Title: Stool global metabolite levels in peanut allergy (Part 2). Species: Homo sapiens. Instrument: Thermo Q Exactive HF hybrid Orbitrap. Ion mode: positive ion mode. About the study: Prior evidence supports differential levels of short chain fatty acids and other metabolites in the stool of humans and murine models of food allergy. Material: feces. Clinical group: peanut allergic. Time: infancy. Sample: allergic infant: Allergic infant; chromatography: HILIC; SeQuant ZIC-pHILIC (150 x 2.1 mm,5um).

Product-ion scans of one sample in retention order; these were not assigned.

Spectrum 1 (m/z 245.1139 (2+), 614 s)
56.0504 6
70.0659 47
84.0451 40
116.0710 54
181.0975 10
209.0918 10
227.1029 100
245.1143 11

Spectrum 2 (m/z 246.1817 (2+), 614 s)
55.0552 15
71.0613 8
72.0816 58
84.0815 78
87.0560 9
90.0556 27
101.1080 5
129.1025 57
130.0865 22
132.0769 45
140.0820 8
147.1129 97
184.0720 5
186.0873 25
228.1011 16
228.1698 11
246.1811 100

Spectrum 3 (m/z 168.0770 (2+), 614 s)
95.0610 100
124.0872 8
168.0769 87

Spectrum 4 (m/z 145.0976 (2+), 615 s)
56.0505 47
75.9187 4
100.0763 100
145.0971 58

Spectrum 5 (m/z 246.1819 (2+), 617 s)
55.0552 15
70.0660 4
71.0612 6
72.0816 60
84.0815 72
90.0557 15
101.1078 5
129.1025 62
130.0865 26
132.0769 24
140.0821 4
147.1130 100
186.0876 15
228.1026 14
228.1717 12
229.1552 5
246.1814 99

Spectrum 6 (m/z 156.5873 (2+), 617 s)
68.0506 10
72.0453 10
73.0291 5
77.3653 6
77.7156 6
77.7354 6
77.7574 5
77.8622 5
81.1065 5
84.7303 5
84.9012 6
84.9619 5
86.3563 6
95.0612 21
96.0690 38
97.0768 8
109.0765 100
112.5557 23
121.0688 47
121.7790 6
124.0867 33
126.1033 27
131.3994 9
148.0740 8
153.0668 20
159.0583 6
168.1137 7
170.0928 86

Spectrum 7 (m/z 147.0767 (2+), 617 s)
60.0817 54
61.0849 37
84.0450 13
84.0815 5
87.0447 89
88.0481 100
101.0172 20
101.0714 8
130.0501 47
147.0768 6

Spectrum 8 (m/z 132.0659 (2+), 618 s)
55.0187 6
68.0503 6
69.0706 6
72.0452 39
86.0607 68
86.0971 100
114.0554 30
132.0658 36

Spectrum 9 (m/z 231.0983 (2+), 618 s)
68.0505 2
70.0295 2
70.0660 31
74.0244 2
75.3581 2
77.9379 2
78.7686 2
82.0659 2
84.0445 3
84.0813 7
88.0400 9
95.0611 14
116.0709 37
121.0763 2
125.0714 2
139.0869 2
141.0659 6
153.5892 2
168.0654 2
171.0759 11
171.1124 4
185.0921 15
187.0716 9
196.0606 24
213.0872 12
231.0973 100

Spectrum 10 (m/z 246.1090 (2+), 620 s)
55.0551 5
70.0660 2
71.0612 2
72.0816 22
84.0815 26
87.0560 2
90.0557 6
101.1079 2
117.0747 1
129.1025 22
130.0864 9
132.0768 9
140.0824 2
147.1129 35
184.0717 1
186.0877 5
205.0664 2
228.1032 6
228.1709 5
229.1555 2
246.1088 100

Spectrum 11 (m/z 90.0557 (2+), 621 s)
52.5539 3
52.5702 3
56.3155 3
58.9347 5
61.8234 4
64.4165 3
69.6101 4
69.6231 3
70.6932 3
72.0814 38
72.5281 6
72.5379 4
72.5511 4
73.0849 24
75.6588 4
78.9700 4
78.9805 5
78.9901 5
78.9955 4
82.7672 4
86.3838 4
86.4805 5
90.0556 100
107.8749 5

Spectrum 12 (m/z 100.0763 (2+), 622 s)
54.2204 1
55.0552 3
56.0504 12
72.0817 1
72.2006 1
75.3162 1
75.3269 1
75.4076 1
78.6222 1
78.9007 1
79.0396 1
82.0657 4
82.2567 1
82.3086 1
82.3933 1
82.5335 1
83.0862 1
85.9736 1
86.3511 1
90.0825 1
100.0763 100
107.8648 1
110.1670 1

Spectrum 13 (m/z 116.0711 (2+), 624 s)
70.0659 100
98.0605 8
116.0709 35

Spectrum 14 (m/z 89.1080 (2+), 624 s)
72.0816 100

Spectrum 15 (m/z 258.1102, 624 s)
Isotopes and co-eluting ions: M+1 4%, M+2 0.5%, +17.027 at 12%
60.0817 8
71.0737 5
84.0451 4
84.0815 5
86.0971 14
96.0450 12
98.9847 8
104.1075 100
125.0001 12
184.0733 7
195.1128 7
240.0543 6

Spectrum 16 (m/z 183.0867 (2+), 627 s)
55.0551 13
57.0343 16
61.0293 12
69.0343 100
72.0813 17
81.0343 9
83.0499 31
84.0451 13
85.0290 22
87.0447 16
99.0446 14
103.0394 12
111.0446 32
129.0547 40
138.0912 5
147.0654 13

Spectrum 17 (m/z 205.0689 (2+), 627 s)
70.6932 1
71.4042 1
74.0243 1
77.6758 1
77.6817 1
77.6910 1
81.1849 1
82.0658 2
84.0811 1
84.9139 1
84.9202 1
85.0283 1
86.3599 1
88.0398 3
88.9059 1
88.9130 1
102.7448 1
107.8748 1
116.0347 3
128.0707 2
134.0451 1
141.1020 3
142.0861 1
159.0836 4
187.0710 1
187.1069 4
188.0712 3
205.0672 100

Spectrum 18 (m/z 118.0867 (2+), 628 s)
55.0551 14
72.0816 100
87.0451 4
118.0866 7

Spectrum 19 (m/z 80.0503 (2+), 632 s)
53.0395 2
80.0502 100

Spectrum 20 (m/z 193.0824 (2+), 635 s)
60.0453 100
106.0504 36
175.0716 16
193.0821 15

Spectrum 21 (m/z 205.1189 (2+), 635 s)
55.0551 15
56.0506 8
74.0247 8
82.0659 36
84.0816 9
100.0765 4
128.0708 36
141.1021 63
142.0863 26
170.0812 25
187.1078 100
205.1186 8

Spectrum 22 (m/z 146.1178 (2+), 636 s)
60.0817 25
82.0658 6
87.0447 47
100.0762 10
128.0712 3
146.1177 100

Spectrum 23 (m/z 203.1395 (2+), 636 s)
56.0504 5
67.0550 4
84.0815 100
129.1025 6
130.0865 69
140.1072 9
203.1391 46

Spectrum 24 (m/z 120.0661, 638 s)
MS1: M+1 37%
56.0504 48
74.0608 100
102.0556 18
120.0657 13

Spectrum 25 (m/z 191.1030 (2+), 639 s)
56.0504 9
62.0609 100
84.0451 77
128.0709 39
130.0501 17
173.0925 23
174.0763 71
191.1028 37

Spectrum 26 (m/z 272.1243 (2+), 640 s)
56.0503 2
69.0343 3
81.0454 2
82.0535 2
83.0611 11
93.0453 7
95.0610 6
110.0717 16
156.0771 1
208.1082 2
211.1075 3
226.1187 23
228.1344 2
254.1128 2
272.1242 100

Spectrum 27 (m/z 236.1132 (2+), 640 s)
69.0342 4
86.0607 8
86.0971 20
87.0448 10
87.1002 11
97.0290 6
98.0605 6
182.0811 13
200.0919 18
218.1025 100
236.1131 32

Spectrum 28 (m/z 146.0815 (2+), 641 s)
55.0552 8
60.0817 57
82.0659 30
87.0447 100
100.0762 37
128.0706 12
146.0815 49

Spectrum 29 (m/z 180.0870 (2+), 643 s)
56.9658 17
60.0454 22
61.0293 6
69.0344 7
72.0453 30
77.9431 6
77.9858 4
78.0038 5
81.4432 4
81.4794 4
84.0452 27
85.0289 35
89.2677 4
93.5666 5
96.0452 6
97.0290 15
97.9922 5
98.0607 6
114.0556 13
126.0551 7
127.0396 13
132.0660 5
134.0712 7
134.0817 23
144.0653 31
145.0500 13
162.0762 100
180.0883 49

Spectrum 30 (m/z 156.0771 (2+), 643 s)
82.0532 4
83.0611 16
93.0454 10
95.0610 6
110.0717 100
156.0770 38

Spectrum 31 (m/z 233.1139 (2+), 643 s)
55.0552 12
72.0816 100
233.1161 13

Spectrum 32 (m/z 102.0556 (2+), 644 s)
56.0504 100
84.0450 10
102.0555 17

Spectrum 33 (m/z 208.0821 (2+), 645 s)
71.0499 4
84.0451 5
107.8777 4
126.0554 10
130.0508 13
144.0659 5
162.0761 38
172.0607 100
190.0712 82
208.0817 23

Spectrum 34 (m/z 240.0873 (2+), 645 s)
55.0552 13
83.0499 5
84.0813 7
101.0603 20
112.0397 26
133.0401 8
140.0343 100
176.0821 25
181.0606 8
194.0928 7
222.0881 7

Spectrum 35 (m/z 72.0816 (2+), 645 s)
54.1235 1
55.0551 5
57.0582 1
72.0816 100
77.6950 1
77.7366 1
77.9387 1
81.1890 1
84.9610 1
85.1333 1
86.3571 1

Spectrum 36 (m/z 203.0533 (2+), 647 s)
56.0503 5
67.0550 5
84.0815 100
86.0971 4
130.0865 83
132.0653 8
140.1070 16
185.1284 4
186.1122 6
203.0528 30

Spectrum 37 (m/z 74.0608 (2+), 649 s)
56.0504 97
57.0344 40
74.0608 100

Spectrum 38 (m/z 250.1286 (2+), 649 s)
55.0551 11
84.0814 4
100.0762 4
101.0603 4
196.0971 10
214.1075 13
232.1181 100
250.1286 34

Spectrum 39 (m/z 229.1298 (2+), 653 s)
70.0660 67
86.0720 5
114.0666 100
116.0710 29
229.1303 75

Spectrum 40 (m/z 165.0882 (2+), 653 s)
88.0607 5
89.0686 17
100.0561 10
102.0718 7
118.0796 100
165.0881 45

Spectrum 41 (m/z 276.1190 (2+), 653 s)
58.0660 1
68.0504 1
69.0456 1
70.0661 1
72.0816 1
73.0293 1
80.0503 1
81.0344 1
84.0816 1
87.0560 2
90.0556 5
97.0289 2
98.0607 1
99.0447 1
102.0919 8
114.0668 1
115.0507 1
122.0715 1
124.0511 1
126.0667 1
132.0770 6
138.0666 1
144.0656 1
170.0560 2
186.0872 1
240.0978 1
258.1088 5
276.1193 100

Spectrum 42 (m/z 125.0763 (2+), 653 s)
60.0574 60
78.0679 100
107.0659 29
125.0766 9

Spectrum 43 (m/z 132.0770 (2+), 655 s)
58.0660 4
68.0503 43
86.0607 100
86.0971 15
90.0556 34
132.0770 31

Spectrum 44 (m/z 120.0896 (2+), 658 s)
56.0504 56
74.0608 100
84.0450 5
102.0555 29

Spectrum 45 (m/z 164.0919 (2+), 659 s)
55.0551 11
57.0344 8
73.0656 9
74.0244 38
81.0344 8
82.0659 52
83.0499 38
100.0763 68
101.0603 26
110.0603 5
111.0446 10
117.0764 13
117.0833 7
118.0868 44
128.0709 41
129.0548 17
146.0812 100
164.0923 78

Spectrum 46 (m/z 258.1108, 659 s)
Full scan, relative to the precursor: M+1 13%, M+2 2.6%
60.0816 6
71.0738 5
86.0971 16
98.9848 8
104.1075 100
125.0001 15
184.0734 6
258.1106 51

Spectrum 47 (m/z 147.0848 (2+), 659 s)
69.1263 11
75.1327 13
77.9457 12
78.4134 16
78.4333 13
78.4520 13
78.4591 11
81.0534 15
81.9616 12
82.0376 55
83.0689 15
84.0532 13
84.0814 14
85.7231 14
85.7445 14
94.1032 11
94.1115 11
96.2302 11
99.0639 11
107.8810 12
111.0637 61
112.0481 75
123.9643 38
129.0746 100
130.0582 33
131.1137 11
147.0849 100
152.9307 15

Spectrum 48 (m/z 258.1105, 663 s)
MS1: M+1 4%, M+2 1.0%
60.0817 7
71.0738 6
86.0971 16
98.9849 9
104.1076 100
125.0002 16
184.0734 6
258.1106 58

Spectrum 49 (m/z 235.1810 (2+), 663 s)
58.0661 6
86.0972 100
235.1807 49

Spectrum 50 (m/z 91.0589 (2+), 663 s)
54.1315 14
58.9397 11
71.4158 14
71.9122 12
74.4513 14
74.4564 13
74.4851 12
77.7255 18
77.7488 17
77.7610 12
77.7854 17
77.8537 12
77.8887 15
77.8936 12
77.9194 11
77.9488 11
81.3147 12
84.9383 13
84.9709 14
84.9859 15
85.0190 11
85.0634 11
87.9173 11
88.9374 12
89.1262 12
91.0590 100
97.9271 11
107.8908 14

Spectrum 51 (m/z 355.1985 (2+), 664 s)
56.0504 4
70.0660 24
84.0452 7
84.0815 57
96.0814 2
116.0710 24
129.1025 42
222.1237 7
240.1344 42
355.1992 100
